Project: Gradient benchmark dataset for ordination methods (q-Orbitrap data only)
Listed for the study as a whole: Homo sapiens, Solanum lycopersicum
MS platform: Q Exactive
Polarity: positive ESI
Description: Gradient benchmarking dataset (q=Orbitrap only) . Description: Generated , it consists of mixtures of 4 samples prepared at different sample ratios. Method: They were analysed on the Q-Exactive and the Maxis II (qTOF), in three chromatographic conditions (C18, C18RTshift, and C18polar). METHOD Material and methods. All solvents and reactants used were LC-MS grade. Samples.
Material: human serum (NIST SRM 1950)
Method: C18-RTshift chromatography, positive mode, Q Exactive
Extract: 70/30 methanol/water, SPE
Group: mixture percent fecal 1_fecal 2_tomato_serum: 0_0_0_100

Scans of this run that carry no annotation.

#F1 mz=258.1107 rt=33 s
86.0966: 10 / 104.1071: 100 / 125.0000: 15 / 184.0735: 8 / 258.1104: 17.

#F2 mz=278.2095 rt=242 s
80.9481: 12 / 84.0809: 7 / 91.0544: 13 / 105.0701: 15 / 117.0700: 15 / 120.0471: 5 / 143.8781: 5 / 191.0851: 11 / 213.9227: 9 / 233.1329: 12 / 256.9042: 5 / 278.2126: 100.

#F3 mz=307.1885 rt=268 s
81.0702: 5 / 126.9582: 6 / 184.0732: 9 / 307.1880: 100.

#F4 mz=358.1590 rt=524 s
70.0655: 54 / 71.0856: 41 / 72.9374: 61 / 81.0702: 100 / 83.0858: 46 / 88.0757: 67 / 90.9480: 52 / 95.0859: 75 / 96.0889: 38 / 97.0652: 63 / 115.9642: 40 / 121.1015: 98 / 123.1167: 40 / 125.0001: 38 / 133.9755: 40 / 135.1170: 82 / 165.9711: 90 / 184.0726: 57 / 247.2431: 63 / 284.7909: 38 / 322.3511: 38 / 326.0414: 43.

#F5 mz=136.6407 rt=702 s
81.0700: 38 / 95.0857: 56 / 96.0685: 31 / 109.0761: 100.

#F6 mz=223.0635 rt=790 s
76.8339: 20 / 83.7453: 18 / 86.0231: 17 / 87.7709: 22 / 99.2241: 20 / 201.9098: 23 / 223.0639: 100.

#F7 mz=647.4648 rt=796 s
138.8958: 5 / 147.1171: 43 / 178.1377: 5 / 230.1578: 6 / 235.0520: 31 / 291.1155: 21 / 293.2724: 5 / 347.1787: 16 / 367.1097: 8 / 386.1202: 7 / 423.1727: 7 / 441.2928: 7 / 479.2303: 8 / 515.2336: 7 / 647.4616: 100.

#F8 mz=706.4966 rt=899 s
251.0469: 7 / 327.0785: 75 / 383.1413: 51 / 439.2036: 69 / 495.2661: 100 / 551.3287: 55 / 607.3913: 83 / 663.4551: 49.

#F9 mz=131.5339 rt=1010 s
73.0287: 5 / 78.9991: 5 / 88.0044: 100 / 97.0096: 14 / 115.9641: 27 / 116.9721: 5.

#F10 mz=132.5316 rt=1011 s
73.0288: 6 / 79.9969: 4 / 88.0045: 16 / 89.0022: 100 / 90.9033: 5 / 97.0097: 4 / 98.0074: 26 / 100.0144: 4 / 115.9642: 6 / 117.9597: 25 / 118.9677: 6.

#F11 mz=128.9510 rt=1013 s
77.0014: 16 / 85.0071: 37 / 86.0066: 100 / 94.0123: 4 / 95.0118: 7 / 111.9685: 39.
